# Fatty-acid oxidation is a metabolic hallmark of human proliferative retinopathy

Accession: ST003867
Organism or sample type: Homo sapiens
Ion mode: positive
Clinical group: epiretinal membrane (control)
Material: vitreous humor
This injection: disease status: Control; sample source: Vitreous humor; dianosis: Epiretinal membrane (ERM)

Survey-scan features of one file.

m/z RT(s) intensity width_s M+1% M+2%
158.027 19 3.2e7 4 - -
223.063 21 4.3e6 2 - -
198.185 30 3.2e6 77 - -
74.096 30 3.0e6 6 - -
74.096 35 1.9e6 3 - -
74.096 37 1.8e6 24 - -
158.027 43 1.9e6 11 - -
124.087 50 1.7e6 4 - -
158.027 52 2.0e6 6 - -
124.087 53 2.1e6 11 - -
158.027 61 2.0e6 5 - -
124.087 62 1.6e6 4 - -
158.027 63 2.0e6 2 - -
158.027 71 2.0e6 15 - -
158.027 84 2.0e6 4 - -
158.027 88 2.0e6 2 - -
219.174 96 2.0e6 2 - -
610.184 98 1.9e6 4 46 29
536.165 98 9.4e6 4 44 23
663.453 98 7.8e6 4 46 10
621.310 99 5.0e6 4 33 7
214.090 99 1.1e7 15 - -
371.101 100 2.9e6 5 4 15
124.087 100 2.3e6 22 - -
637.305 100 9.3e6 5 34 7
654.332 100 4.4e6 5 32 6
149.023 101 9.6e6 3 - -
391.284 101 9.5e6 4 25 3
363.253 101 2.5e6 4 24 -
315.253 102 3.7e6 4 18 -
172.115 102 2.3e6 5 8 4
199.169 103 2.8e6 5 12 -
111.117 103 2.4e6 5 7 -
279.159 104 2.4e7 4 18 1
205.086 104 1.3e7 4 13 1
484.254 104 1.2e7 4 25 4
506.238 104 2.3e6 4 30 4
395.206 104 1.6e6 6 21 -
163.075 104 9.3e6 4 11 -
149.023 105 5.1e7 4 9 1
269.099 106 6.7e6 4 17 5
249.185 106 3.2e6 5 14 -
531.408 106 2.1e6 4 34 6
149.060 107 1.7e6 4 9 -
413.217 108 2.0e6 4 21 -
98.984 111 3.4e6 2 - -
119.086 111 1.7e6 6 - -
211.109 112 6.6e6 3 8 -
155.047 112 2.9e6 4 - -
267.172 112 2.1e7 3 13 2
123.080 113 3.7e6 8 - -
135.080 114 4.2e6 2 - -
432.238 115 4.3e7 4 28 3
399.251 115 2.3e7 4 17 2
460.269 115 9.1e6 5 28 4
397.201 115 4.5e6 4 24 4
415.211 116 2.9e8 4 26 4
135.080 116 1.5e7 4 9 -
281.138 116 1.5e7 4 16 -
437.193 116 8.4e6 4 26 4
295.118 116 4.5e6 4 15 -
453.167 116 2.5e6 5 34 9
107.085 116 2.3e6 5 7 -
163.075 116 2.0e6 4 11 9
119.085 117 4.6e7 3 10 -
338.341 117 1.7e7 4 21 3
198.185 117 5.3e6 3 - -
387.193 117 1.7e6 3 25 -
226.180 118 2.2e7 4 14 1
228.196 118 1.7e7 4 13 -
244.191 118 7.3e6 3 13 -
208.169 118 5.7e6 4 12 -
209.153 118 5.6e6 3 10 -
191.143 118 3.5e6 4 14 -
383.327 118 3.3e6 4 23 -
173.132 118 2.9e6 4 15 -
285.094 118 2.5e6 3 15 -
193.159 118 1.9e6 4 14 -
290.160 118 2.0e6 4 13 -
211.169 118 2.0e6 4 11 -
265.003 120 1.9e6 4 - -
399.322 120 1.7e6 4 25 -
115.112 120 1.1e7 2 9 -
191.164 121 3.3e7 3 11 -
100.076 121 2.2e6 4 - -
354.336 121 8.0e6 4 21 2
173.154 121 5.5e6 3 10 -
117.091 121 3.6e6 3 5 -
213.146 121 3.4e6 3 8 -
156.138 121 2.3e6 3 8 -
158.154 122 6.6e6 3 9 -
373.201 122 4.9e6 3 23 -
249.206 122 2.7e6 2 11 -
393.207 122 2.1e6 3 22 -
352.321 122 1.7e6 4 20 -
256.263 122 1.6e6 3 - -
170.117 122 6.3e6 3 9 -
172.133 122 5.4e6 3 9 -
336.326 122 3.8e6 5 19 -
153.091 122 3.7e6 3 8 -
225.196 122 2.0e6 3 12 -
125.096 122 1.6e6 4 11 -
123.080 123 8.8e6 4 7 -
169.086 123 5.1e6 4 10 -
155.107 123 3.8e6 4 9 -
97.065 123 2.9e6 4 - -
115.075 123 2.3e6 4 - -
139.075 123 2.1e6 4 8 -
111.080 123 2.1e6 4 - -
141.091 123 2.0e6 4 - -
109.065 123 1.7e6 3 - -
228.196 123 6.3e7 3 14 1
226.180 123 2.2e7 3 14 2
244.191 123 8.2e6 3 12 -
193.159 123 7.5e6 3 11 -
211.169 123 7.3e6 3 12 -
181.026 123 6.1e6 3 6 -
256.227 123 4.9e6 3 16 -
175.148 123 4.5e6 3 11 -
298.274 123 3.8e6 2 21 -
109.101 123 3.3e6 4 7 -
199.180 123 3.2e6 2 8 -
280.263 123 3.2e6 2 17 -
183.102 123 2.8e6 3 9 -
398.093 123 2.8e6 2 - -
121.101 123 2.3e6 3 11 -
137.096 123 2.3e6 4 9 -
95.085 123 1.7e6 3 - -
254.211 123 1.7e6 2 17 -
366.067 124 1.8e7 2 12 1
384.077 124 1.1e7 2 - -
242.211 124 2.1e6 3 17 -
212.164 124 1.9e6 3 - -
214.089 124 2.4e7 6 - -
158.027 124 4.6e6 6 - -
348.056 124 4.5e6 3 - -
192.050 124 4.1e6 3 5 -
174.040 124 3.7e6 3 - -
330.045 124 2.7e6 3 13 -
383.093 124 2.4e6 2 - -
140.107 125 3.9e6 8 8 -
124.087 135 3.8e6 5 - -
158.027 140 2.4e6 11 - -
124.087 145 1.4e7 7 - -
158.027 145 2.3e6 5 - -
228.196 146 7.3e7 3 14 1
193.159 146 8.1e6 2 12 -
211.169 146 8.0e6 3 12 -
175.148 146 4.6e6 3 13 -
256.227 146 3.8e6 2 16 -
199.180 146 1.7e6 3 10 -
226.180 147 2.0e7 3 13 2
244.191 147 7.5e6 3 13 -
200.164 148 2.5e6 3 10 -
212.164 148 1.7e6 3 12 -
109.101 155 2.1e6 9 8 -
172.133 155 6.3e6 9 10 -
155.107 155 3.6e6 9 9 -
171.149 156 4.1e6 4 - -
141.018 157 3.3e6 4 - -
193.097 159 1.6e6 9 9 -
373.038 159 1.0e7 15 - -
171.149 159 5.6e6 6 10 -
351.056 159 3.1e6 9 12 2
177.039 160 6.9e6 9 7 -
141.018 160 4.4e6 7 6 1
192.050 161 3.4e6 9 6 1
95.013 161 1.9e6 9 5 -
113.034 162 3.0e6 18 - -
170.117 164 2.0e6 11 - -
542.099 168 1.6e6 2 - -
141.018 171 2.8e6 5 - -
368.082 173 1.9e7 4 14 2
366.067 173 4.6e6 2 12 2
542.099 173 3.8e6 2 18 4
113.035 176 4.8e6 3 - -
366.067 177 2.8e6 2 - -
151.006 178 2.1e6 2 - -
113.035 178 1.2e7 2 - -
195.088 179 3.3e6 10 8 -
113.034 180 1.8e7 3 - -
151.006 180 3.8e6 3 - -
282.082 180 3.5e6 13 8 -
366.067 180 3.5e6 2 11 -
542.099 180 2.2e6 2 17 -
369.086 180 1.7e6 2 - -
127.050 181 2.1e6 14 - -
113.034 182 2.8e7 3 - -
113.034 185 3.0e7 3 - -
245.077 185 1.8e6 7 - -
368.082 186 1.5e7 2 12 2
151.006 186 4.2e6 4 - -
366.067 186 3.4e6 2 12 -
542.099 186 3.1e6 2 16 4
223.027 188 2.2e6 36 - -
151.006 189 5.0e6 4 - -
113.034 189 3.2e7 2 - -
113.034 191 3.6e7 3 - -
151.006 192 5.2e6 10 3 -
245.077 192 2.2e6 14 - -
368.082 192 3.0e6 2 12 -
113.034 193 3.5e7 8 0 -
220.118 193 1.3e7 11 0 1
114.038 193 1.6e6 21 - -
181.072 195 2.4e6 3 - -
113.034 200 2.5e7 4 - -
158.027 200 2.4e6 88 7 -
181.072 201 4.4e6 13 7 1
368.082 201 2.1e6 4 12 -
368.082 207 3.1e6 2 12 -
151.006 207 3.0e6 13 - -
115.050 210 2.7e6 4 - -
368.082 214 3.5e6 2 12 1
366.067 214 2.4e6 2 - -
115.050 215 3.3e6 4 - -
115.050 220 4.5e6 4 - -
247.092 221 2.2e6 18 9 -
151.006 221 2.2e6 14 - -
115.050 223 4.5e6 7 4 -
368.082 233 2.0e6 2 11 -
123.055 233 1.7e6 5 6 -
151.096 241 2.6e6 12 7 -
211.189 244 2.6e6 9 9 -
140.107 249 2.4e6 45 - -
169.036 251 7.7e6 2 - -
245.077 252 1.6e7 14 - -
179.045 252 2.9e6 14 - -
209.056 254 1.2e7 14 - -
169.036 254 2.4e7 3 - -
155.045 254 4.0e6 14 6 -
154.061 254 2.6e6 3 - -
169.036 256 2.7e7 2 - -
140.107 257 2.9e6 8 - -
158.027 258 4.4e6 17 - -
366.067 258 1.7e6 3 - -
169.036 259 3.2e7 7 6 1
154.061 260 3.1e6 8 7 -
158.027 261 5.3e6 4 - -
153.066 261 4.5e6 2 - -
140.107 261 3.1e6 4 - -
214.089 262 2.4e7 25 - -
366.067 262 1.9e6 3 - -
140.107 263 3.2e6 2 - -
130.159 264 3.3e6 5 - -
100.076 265 1.3e7 2 5 -
158.027 266 4.9e6 2 - -
85.028 266 3.3e6 10 - -
134.045 266 2.0e6 2 - -
100.076 267 1.3e7 4 5 -
130.159 267 7.1e6 4 - -
158.045 267 4.1e6 2 - -
158.045 269 8.1e6 2 - -
88.039 269 2.6e6 3 - -
176.055 269 9.8e6 3 7 1
127.039 269 1.8e6 9 - -
134.045 270 1.4e7 4 - -
102.066 270 1.7e6 7 3 -
176.055 271 1.0e7 4 6 1
134.045 271 1.4e7 6 5 1
158.045 271 8.9e6 5 7 1
130.050 273 5.2e6 7 5 1
85.028 273 4.0e6 6 - -
190.071 273 1.6e6 6 6 -
139.050 274 2.3e6 3 - -
130.159 275 1.4e7 7 - -
158.027 275 5.1e6 8 - -
145.050 275 1.9e6 13 - -
366.067 276 4.1e6 3 - -
130.159 276 1.7e7 3 - -
140.107 277 4.2e6 14 - -
127.039 279 2.5e6 12 - -
140.107 280 4.3e6 5 - -
130.159 280 2.3e7 5 0 -
144.982 280 2.0e6 26 - -
131.162 280 1.9e6 10 - -
126.022 281 3.4e7 2 2 4
168.033 281 1.1e7 2 4 4
198.043 281 6.8e6 2 3 4
158.027 281 6.1e6 4 - -
97.028 281 1.9e6 12 5 -
180.087 281 1.9e6 5 7 -
265.118 282 4.9e6 9 13 1
74.096 282 2.4e6 27 - -
158.027 283 7.0e6 2 6 1
198.185 284 2.1e6 21 - -
83.060 284 2.1e6 42 - -
158.027 286 7.5e6 3 - -
141.000 286 2.2e6 23 - -
215.093 287 3.7e6 108 5 4
171.149 288 2.9e6 116 - -
137.046 290 3.9e6 2 - -
198.097 290 2.3e6 16 - -
144.065 290 1.9e6 6 6 -
203.052 291 1.4e7 12 7 -
83.060 292 2.2e6 13 5 3
137.046 293 3.3e7 3 6 5
141.000 293 2.1e6 6 - -
118.065 293 2.0e6 41 - -
137.046 294 3.3e7 3 5 4
158.027 294 7.4e6 24 - -
159.028 294 4.1e6 5 7 -
214.090 294 3.5e7 89 - -
271.092 294 6.7e6 5 11 1
263.074 296 1.5e7 11 9 1
329.221 299 2.7e6 8 16 -
144.982 299 1.7e6 3 - -
130.159 300 3.5e6 4 - -
118.065 300 1.8e6 3 - -
195.114 301 5.1e7 6 9 -
352.297 301 6.2e6 8 17 -
307.240 301 6.1e6 8 16 1
130.159 303 3.5e6 6 - -
144.982 304 1.7e6 13 - -
153.066 306 9.2e6 4 7 -
118.065 306 1.8e6 22 - -
153.066 307 9.1e6 4 7 -
130.159 307 3.5e6 9 - -
198.185 307 2.4e6 33 - -
141.000 308 2.0e6 19 - -
130.159 315 3.0e6 3 - -
182.985 318 3.7e6 9 - -
83.060 318 1.8e6 9 - -
158.027 319 6.0e6 5 - -
130.159 322 2.9e6 9 - -
227.175 324 1.4e8 5 13 1
249.157 325 2.4e6 4 9 -
209.165 325 2.3e6 5 12 -
83.060 326 1.7e6 42 - -
205.068 327 2.1e7 13 7 1
244.079 329 5.6e6 10 8 -
130.159 330 2.5e6 10 - -
204.087 330 2.0e6 6 9 -
182.985 330 2.0e6 9 - -
198.185 331 2.3e6 17 - -
158.027 332 5.0e6 3 - -
335.095 332 2.9e6 8 12 -
140.107 339 2.1e6 4 - -
110.020 342 2.4e6 2 - -
98.512 342 2.0e6 2 - -
182.985 343 1.1e7 3 6 9
141.959 343 7.1e6 3 3 3
185.128 347 9.2e6 5 9 -
473.173 347 4.8e6 8 22 4
130.159 347 2.8e6 2 - -
453.167 348 3.1e6 8 21 3
435.157 348 1.8e6 8 20 3
296.169 349 2.1e6 4 11 -
368.425 349 1.8e6 4 21 3
166.072 350 3.5e6 2 - -
130.159 351 6.8e6 4 - -
166.072 352 4.7e6 3 6 1
130.159 354 9.9e6 4 - -
112.050 355 7.1e6 3 5 -
158.027 355 4.2e6 12 - -
198.185 355 2.4e6 26 - -
264.232 356 2.4e6 4 17 2
219.174 356 2.1e6 4 15 -
112.050 356 8.5e6 4 4 -
244.093 356 2.7e6 4 9 -
144.982 356 2.3e6 4 - -
266.075 357 2.3e6 5 9 -
130.159 359 1.1e7 4 - -
214.253 359 6.8e6 4 15 1
231.170 359 1.8e6 4 10 -
130.159 361 1.1e7 3 - -
126.022 362 2.1e6 2 - -
126.022 365 2.0e7 2 0 5
126.022 366 2.4e7 4 0 4
158.027 366 3.7e6 15 - -
353.222 366 2.7e6 4 21 3
130.159 367 8.0e7 3 12 -
203.139 367 4.0e6 5 9 1
130.159 368 1.1e8 2 0 -
146.980 368 3.7e6 9 - -
365.105 368 2.8e6 5 13 2
144.982 368 1.2e7 10 - -
131.162 368 9.5e6 4 3 -
74.096 369 2.6e6 2 - -
146.980 370 6.4e6 3 - -
203.052 371 9.5e6 7 6 1
141.959 372 2.1e6 4 - -
103.956 372 1.9e6 3 2 50
124.087 372 1.6e6 21 - -
144.982 373 3.0e7 6 4 44
74.096 373 2.9e6 4 - -
369.384 374 2.0e6 3 22 2
74.096 376 3.1e6 3 - -
144.982 377 1.7e7 4 - -
74.096 378 3.2e6 3 - -
141.959 378 2.3e6 12 - -
304.154 378 2.1e6 25 - -
235.180 379 3.4e7 4 15 1
74.096 383 3.1e6 3 - -
365.105 387 2.2e6 6 12 2
74.096 388 3.3e6 2 - -
158.027 388 2.7e6 7 - -
198.185 388 2.3e6 24 - -
124.087 390 2.3e6 11 - -
453.343 391 1.2e7 4 25 3
158.027 392 2.6e6 47 - -
